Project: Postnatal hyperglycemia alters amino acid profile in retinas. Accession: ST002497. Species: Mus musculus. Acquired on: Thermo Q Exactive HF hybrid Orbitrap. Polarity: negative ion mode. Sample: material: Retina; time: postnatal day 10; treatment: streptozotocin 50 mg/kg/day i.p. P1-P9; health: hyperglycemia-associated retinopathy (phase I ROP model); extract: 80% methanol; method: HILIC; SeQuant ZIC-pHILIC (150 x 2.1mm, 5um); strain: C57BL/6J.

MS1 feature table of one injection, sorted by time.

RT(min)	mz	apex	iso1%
9.39	432.0085	3.2e4	-
9.39	105.0446	3.2e4	-
9.39	114.0185	2.8e4	-
9.39	134.0599	2.6e4	-
9.39	162.0661	2.2e4	-
9.39	276.0538	2.2e4	-
9.39	300.1196	2.1e4	-
9.39	208.9336	2.0e4	-
9.39	392.0596	1.9e4	-
9.42	151.0600	1.8e5	-
9.42	391.1542	1.3e5	16
9.42	206.0297	1.3e5	-
9.42	371.1673	1.2e5	-
9.42	119.0490	1.1e5	-
9.42	399.0958	9.3e4	20
9.42	221.0593	7.0e4	-
9.42	305.0444	6.9e4	-
9.42	170.9959	6.8e4	-
9.42	175.0713	5.1e4	-
9.42	124.0061	4.4e4	-
9.42	342.1190	3.7e4	-
9.42	789.2346	3.7e4	39
9.42	278.0811	3.5e4	-
9.42	336.8979	3.2e4	-
9.42	580.1615	2.7e4	-
9.42	228.0983	2.6e4	-
9.42	382.1205	2.5e4	-
9.42	332.1346	2.5e4	-
9.42	596.2053	2.4e4	-
9.42	177.0772	2.3e4	-
9.42	364.1097	2.1e4	-
9.42	278.0429	2.0e4	-
9.42	594.2105	2.0e4	-
9.42	324.0567	2.0e4	-
9.45	189.0894	8.0e4	-
9.45	542.2141	3.2e4	-
9.45	246.1088	3.1e4	-
9.45	380.0280	2.4e4	-
9.45	217.1185	2.3e4	-
9.45	333.0118	2.1e4	-
